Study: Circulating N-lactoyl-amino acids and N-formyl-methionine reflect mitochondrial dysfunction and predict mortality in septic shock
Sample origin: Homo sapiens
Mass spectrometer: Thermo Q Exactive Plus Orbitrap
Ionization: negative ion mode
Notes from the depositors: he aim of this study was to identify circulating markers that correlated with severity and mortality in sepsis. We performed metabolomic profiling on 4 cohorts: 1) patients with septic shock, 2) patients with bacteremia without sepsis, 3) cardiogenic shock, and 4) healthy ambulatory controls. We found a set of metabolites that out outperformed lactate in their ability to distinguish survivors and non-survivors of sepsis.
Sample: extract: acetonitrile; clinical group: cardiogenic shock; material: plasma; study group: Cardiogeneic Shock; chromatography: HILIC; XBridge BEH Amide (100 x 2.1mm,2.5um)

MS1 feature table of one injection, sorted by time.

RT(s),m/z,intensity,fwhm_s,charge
139,538.079,3.9e4,10,-
139,374.255,3.7e4,26,-
139,234.110,3.7e4,19,-
139,101.021,3.2e4,12,-
139,244.932,3.2e4,45,-
139,106.047,3.1e4,12,-
139,413.182,2.8e4,23,-
140,150.056,5.6e5,20,1
140,476.279,3.3e5,23,-
140,524.279,2.9e5,21,1
140,556.326,2.8e5,24,1
140,552.331,1.1e5,21,-
140,530.302,8.6e4,18,-
140,580.327,7.4e4,23,1
140,259.130,6.6e4,11,-
140,183.027,6.2e4,15,-
140,174.044,6.2e4,17,-
140,345.156,5.7e4,30,-
140,526.316,4.9e4,23,1
140,218.046,4.4e4,19,-
140,218.082,4.2e4,27,-
140,343.213,2.9e4,12,-
140,439.234,2.8e4,10,-
141,500.279,6.2e5,21,-
141,578.247,4.1e5,33,-
141,171.139,2.7e5,29,1
141,85.030,2.2e5,36,-
141,199.109,2.1e5,11,-
141,228.161,1.8e5,16,1
141,309.207,1.2e5,30,-
141,173.046,1.1e5,12,-
141,343.140,7.0e4,30,-
141,239.079,5.1e4,11,-
141,139.051,4.7e4,26,-
141,355.140,4.3e4,25,-
141,389.100,3.8e4,11,-
141,143.021,3.4e4,43,-
141,580.243,3.3e4,23,-
141,540.367,3.2e4,19,-
141,225.008,3.0e4,14,-
141,293.971,2.9e4,10,-
141,102.010,2.9e4,11,-
141,532.299,2.8e4,10,-
142,129.019,8.0e5,15,1
142,235.086,5.2e4,11,-
142,780.965,4.6e4,36,-
144,275.056,5.1e4,11,-
145,181.054,8.5e4,10,-
145,241.075,7.1e4,10,-
145,194.037,5.8e4,11,-
145,194.039,5.1e4,9,-
145,279.024,3.2e4,10,-
146,579.250,1.3e5,32,-
146,452.279,1.2e5,25,1
146,110.036,1.2e5,12,-
146,477.282,7.5e4,26,-
146,216.028,6.9e4,14,-
146,146.966,5.4e4,9,-
147,249.063,4.8e4,11,-
147,256.628,3.9e4,33,-
147,92.928,3.1e4,7,-
147,196.038,2.9e4,11,-
149,534.251,4.7e4,19,-
149,116.973,4.3e4,11,-
149,122.036,2.9e4,15,-
150,263.044,4.8e5,10,1
150,169.123,2.3e5,23,1
150,100.986,7.1e4,30,-
150,145.014,4.6e4,19,-
150,84.021,4.6e4,11,-
150,371.105,3.9e4,12,-
150,198.992,3.2e4,17,-
150,173.987,3.0e4,9,-
151,187.024,1.3e5,9,-
151,143.916,5.4e4,6,-
151,218.030,5.2e4,16,-
151,99.926,4.2e4,20,-
151,153.019,4.1e4,18,-
151,259.039,3.5e4,12,-
151,139.040,2.9e4,9,-
152,252.019,4.2e5,25,1
152,319.140,3.9e5,23,1
152,227.067,3.7e5,11,-
152,111.020,3.3e5,10,-
152,175.098,2.6e5,22,-
152,512.269,1.6e5,29,1
152,287.089,1.1e5,11,-
152,175.985,1.1e5,11,-
152,143.083,8.9e4,8,-
152,341.124,5.5e4,27,-
152,181.018,5.4e4,16,-
152,166.039,5.3e4,9,-
152,317.115,5.0e4,15,-
152,309.135,5.0e4,11,-
152,163.040,4.8e4,15,-
152,162.056,4.4e4,24,-
152,195.139,3.6e4,27,-
152,135.097,3.6e4,13,-
152,395.208,3.2e4,22,-
152,256.059,3.2e4,16,-
154,192.067,7.2e5,13,1
154,129.056,7.0e5,15,1
154,89.025,6.3e5,79,-
154,328.162,5.5e5,30,2
154,209.046,4.7e5,13,1
154,469.227,3.9e5,27,1
154,76.970,3.4e5,10,-
154,319.192,3.2e5,10,1
154,92.035,3.1e5,92,-
154,236.093,2.9e5,11,1
154,213.086,2.7e5,8,2
154,99.007,2.4e5,18,-
154,145.051,2.3e5,10,-
154,176.984,2.3e5,11,-
154,389.092,2.2e5,11,1
154,117.929,1.9e5,19,-
154,85.066,1.7e5,14,-
154,121.066,1.6e5,13,-
154,119.050,1.4e5,10,-
154,181.010,1.4e5,13,-
154,134.973,1.4e5,9,-
154,422.165,1.2e5,20,1
154,483.297,9.3e4,18,-
154,187.061,9.0e4,16,-
154,187.098,8.8e4,14,-
154,375.145,7.7e4,11,-
154,159.066,7.7e4,14,-
154,269.140,7.2e4,14,-
154,254.961,7.1e4,10,-
154,657.332,7.1e4,10,-
154,201.077,6.9e4,18,-
154,229.145,6.6e4,26,-
154,158.950,6.6e4,13,-
154,156.955,6.5e4,9,-
154,182.989,6.5e4,24,-
154,182.032,6.3e4,20,-
154,198.966,6.0e4,11,-
154,427.181,5.8e4,9,-
154,193.035,5.8e4,37,-
154,268.112,5.7e4,9,-
154,185.046,5.5e4,15,-
154,307.191,5.3e4,16,-
154,636.300,5.1e4,14,-
154,204.913,5.0e4,19,-
154,261.044,4.8e4,9,-
154,180.067,4.5e4,11,-
154,126.020,4.3e4,27,-
154,214.109,4.1e4,11,-
154,189.077,4.0e4,11,-
154,196.025,4.0e4,8,-
154,589.339,4.0e4,14,-
154,160.077,3.9e4,9,-
154,114.028,3.9e4,27,-
154,578.866,3.8e4,19,-
154,187.038,3.8e4,10,-
154,223.020,3.8e4,14,-
154,215.093,3.7e4,6,-
154,548.095,3.7e4,8,-
154,128.010,3.5e4,11,-
154,275.038,3.4e4,19,-
154,112.999,3.4e4,9,-
154,109.030,3.2e4,6,-
154,125.072,3.1e4,6,-
154,271.128,2.9e4,8,-
155,208.062,7.0e5,13,1
155,305.161,5.3e5,16,1
155,295.112,4.9e5,9,2
155,471.243,3.6e5,10,1
155,170.082,3.4e5,11,1
155,196.994,2.5e5,10,-
155,655.069,2.4e5,19,1
155,214.094,2.2e5,10,2
155,336.160,2.2e5,9,2
155,225.077,2.1e5,11,-
155,497.276,1.9e5,24,1
155,103.015,1.9e5,8,-
155,296.617,1.9e5,9,2
155,503.323,1.7e5,27,1
155,154.947,1.7e5,10,-
155,172.098,1.5e5,13,-
155,202.109,1.4e5,15,-
155,204.971,1.3e5,19,-
155,95.981,1.3e5,10,-
155,265.108,1.3e5,13,-
155,344.157,1.3e5,10,2
155,173.958,1.2e5,10,-
155,317.124,1.2e5,15,-
155,181.087,1.2e5,10,-
155,201.113,1.1e5,15,-
155,88.004,1.1e5,10,-
155,203.129,1.1e5,21,-
155,175.025,1.0e5,30,-
155,232.980,9.5e4,8,-
155,96.978,9.4e4,10,-
155,174.955,9.1e4,10,-
155,106.059,8.5e4,13,-
155,200.002,8.4e4,13,-
155,427.197,8.2e4,14,-
155,166.984,8.0e4,18,-
155,102.020,7.9e4,15,-
